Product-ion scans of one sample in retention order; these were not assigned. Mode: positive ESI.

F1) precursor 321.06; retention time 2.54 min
> 81.034 9
> 85.029 2
> 86.097 1
> 99.044 4
> 117.055 2
> 123.044 1
> 127.039 1
> 157.006 1
> 161.000 100
> 171.021 2
> 186.980 16
> 187.060 1
> 199.016 8
> 212.995 2
> 222.961 1
> 241.026 18
> 251.915 1
> 259.037 95
> 275.137 1
> 303.098 2
> 303.140 17
> 321.057 9

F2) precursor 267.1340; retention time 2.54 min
> 84.045 5
> 86.097 2
> 101.071 4
> 103.039 2
> 120.081 72
> 131.050 2
> 149.060 3
> 158.097 2
> 166.087 100
> 176.108 4
> 191.118 8
> 194.967 2
> 203.119 4
> 204.102 2
> 221.129 19
> 235.108 8
> 244.039 2
> 249.088 2
> 249.124 17
> 249.162 2
> 250.107 3
> 267.134 45

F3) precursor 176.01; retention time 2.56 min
> 78.997 5
> 97.008 26
> 106.992 41
> 120.024 1
> 125.003 100
> 130.008 2
> 148.019 4
> 158.003 23
> 166.029 2
> 176.013 15

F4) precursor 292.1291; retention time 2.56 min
> 130.065 14
> 132.044 3
> 157.076 2
> 158.060 10
> 175.087 66
> 178.971 4
> 194.966 1
> 203.081 2
> 204.065 2
> 221.092 100
> 222.961 28
> 229.098 2
> 240.971 7
> 246.124 3
> 250.956 11
> 257.092 7
> 268.966 2
> 274.120 4
> 292.126 12

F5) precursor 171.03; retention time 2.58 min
> 78.997 8
> 97.008 74
> 102.013 3
> 111.044 2
> 120.024 43
> 125.060 1
> 130.008 56
> 148.019 100

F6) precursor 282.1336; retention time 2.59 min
> 80.050 5
> 86.097 14
> 93.070 8
> 107.085 5
> 111.081 25
> 120.081 31
> 135.080 6
> 149.096 9
> 151.076 8
> 178.086 14
> 191.107 8
> 194.117 10
> 212.932 8
> 218.118 14
> 222.962 9
> 224.092 11
> 235.993 10
> 236.128 27
> 240.123 6
> 264.086 5
> 264.122 13
> 282.134 100

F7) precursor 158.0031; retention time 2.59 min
> 78.997 13
> 97.008 45
> 106.992 54
> 125.002 100
> 130.008 1
> 148.018 1
> 158.003 2

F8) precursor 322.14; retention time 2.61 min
> 84.045 9
> 86.097 8
> 120.081 100
> 123.104 8
> 130.065 12
> 136.076 2
> 157.076 2
> 158.060 9
> 175.087 58
> 175.108 5
> 192.175 6
> 203.081 4
> 219.150 55
> 221.092 86
> 247.144 12
> 258.117 2
> 261.088 5
> 276.130 6
> 299.106 7
> 304.122 12
> 304.158 3
> 304.192 4

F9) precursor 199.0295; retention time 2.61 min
> 78.997 4
> 97.008 18
> 106.992 42
> 125.003 100
> 130.008 1
> 148.019 3
> 158.003 46
> 176.014 29
> 188.973 1

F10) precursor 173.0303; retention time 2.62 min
> 90.903 2
> 97.008 3
> 99.003 11
> 104.008 2
> 122.019 63
> 131.930 1
> 132.004 19
> 145.035 1
> 149.941 5
> 150.014 100
> 173.030 2

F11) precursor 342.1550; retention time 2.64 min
> 86.097 15
> 88.039 8
> 95.086 15
> 145.102 20
> 159.081 16
> 173.096 100
> 177.091 16
> 183.065 8
> 191.106 8
> 200.108 16
> 201.091 60
> 233.117 32
> 260.092 16
> 278.105 22
> 278.139 20
> 296.113 8
> 297.145 38
> 300.940 16
> 306.097 15
> 324.109 32
> 324.145 75
> 342.155 44

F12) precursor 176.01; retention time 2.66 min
> 78.997 5
> 97.008 25
> 106.992 39
> 120.024 1
> 125.002 100
> 130.008 2
> 148.019 5
> 158.003 23
> 166.029 2
> 176.013 15

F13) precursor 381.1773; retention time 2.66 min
> 83.061 24
> 84.045 16
> 101.071 12
> 120.081 100
> 126.055 23
> 129.066 4
> 153.066 9
> 166.087 90
> 170.093 37
> 171.077 24
> 180.077 4
> 181.061 4
> 188.103 7
> 198.088 37
> 199.072 11
> 216.099 16
> 235.109 4
> 253.119 11
> 300.134 4
> 345.158 4
> 346.137 4
> 363.167 47

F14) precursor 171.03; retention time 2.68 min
> 78.997 10
> 89.071 1
> 97.008 78
> 102.013 3
> 111.044 2
> 120.024 46
> 125.060 1
> 130.008 58
> 148.019 100

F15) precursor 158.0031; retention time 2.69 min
> 78.997 13
> 97.008 45
> 106.992 55
> 125.002 100
> 130.008 1
> 148.018 2
> 158.003 2

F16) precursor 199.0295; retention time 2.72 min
> 78.997 4
> 97.008 19
> 106.992 42
> 125.003 100
> 130.008 1
> 148.019 2
> 158.003 45
> 176.014 29

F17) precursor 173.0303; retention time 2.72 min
> 90.903 2
> 97.008 3
> 99.003 12
> 104.008 2
> 122.019 66
> 131.930 1
> 132.004 20
> 145.035 1
> 149.941 4
> 150.014 100
> 173.030 2

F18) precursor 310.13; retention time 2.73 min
> 86.097 9
> 95.085 9
> 111.081 10
> 120.081 10
> 145.101 14
> 147.081 8
> 159.081 22
> 166.087 8
> 173.096 66
> 177.091 12
> 191.107 9
> 200.107 20
> 201.091 28
> 218.118 11
> 219.102 23
> 228.102 9
> 237.113 8
> 246.112 22
> 264.123 24
> 274.106 9
> 292.119 35
> 310.130 100

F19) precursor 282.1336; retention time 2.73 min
> 80.050 5
> 84.081 5
> 86.097 7
> 111.081 19
> 120.081 6
> 149.096 11
> 151.075 5
> 178.087 11
> 191.107 6
> 194.118 8
> 212.932 9
> 218.118 6
> 222.962 9
> 224.092 10
> 235.994 10
> 236.129 31
> 240.124 5
> 254.003 6
> 263.987 5
> 264.122 16
> 264.162 6
> 282.134 100

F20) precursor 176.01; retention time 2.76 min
> 78.997 5
> 97.008 26
> 106.992 40
> 120.024 1
> 125.002 100
> 130.008 2
> 148.018 5
> 158.003 23
> 166.029 2
> 176.013 15

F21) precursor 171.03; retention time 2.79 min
> 78.997 9
> 88.953 1
> 89.071 1
> 97.008 76
> 102.013 3
> 111.044 1
> 120.024 44
> 125.060 1
> 130.008 56
> 148.019 100
> 153.055 1

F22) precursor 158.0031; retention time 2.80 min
> 78.997 13
> 97.008 46
> 106.992 54
> 125.002 100
> 130.008 1
> 148.018 2
> 158.003 2

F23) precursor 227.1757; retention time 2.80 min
> 83.086 4
> 100.112 100
> 117.139 1
> 139.087 2
> 209.165 30
> 227.176 36

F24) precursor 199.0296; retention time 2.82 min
> 78.997 4
> 97.008 19
> 106.992 41
> 125.003 100
> 130.008 2
> 148.019 2
> 158.003 43
> 176.013 28

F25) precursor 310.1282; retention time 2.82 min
> 93.070 12
> 95.086 12
> 111.081 12
> 124.112 9
> 145.101 18
> 147.081 13
> 152.071 10
> 159.081 25
> 173.096 100
> 177.091 12
> 191.107 8
> 200.107 26
> 201.091 38
> 218.118 12
> 219.102 35
> 228.102 14
> 237.112 11
> 246.113 27
> 264.123 31
> 274.106 7
> 292.117 31
> 310.128 100

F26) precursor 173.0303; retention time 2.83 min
> 80.993 1
> 90.903 1
> 97.008 3
> 99.003 12
> 104.009 2
> 122.019 66
> 131.930 1
> 132.004 20
> 145.035 1
> 149.941 4
> 150.014 100
> 173.030 2

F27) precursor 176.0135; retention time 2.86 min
> 78.997 5
> 97.008 25
> 106.992 39
> 120.024 1
> 125.002 100
> 130.008 2
> 148.018 5
> 158.003 23
> 166.029 2
> 176.013 15

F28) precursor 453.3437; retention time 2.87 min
> 83.086 1
> 100.112 38
> 209.165 24
> 227.176 100

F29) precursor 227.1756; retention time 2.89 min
> 83.086 4
> 100.112 100
> 117.139 2
> 139.087 2
> 209.165 33
> 227.176 43

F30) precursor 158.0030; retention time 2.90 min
> 78.997 13
> 97.008 45
> 106.992 55
> 125.002 100
> 130.008 1
> 148.018 1
> 158.003 2

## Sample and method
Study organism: Pseudonitzschia
Acquired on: Q-Exactive
Setting: coastal seawater site
Extract: unfiltered
Material: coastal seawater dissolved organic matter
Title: Pseudonitzschia Metabolomes
Tags: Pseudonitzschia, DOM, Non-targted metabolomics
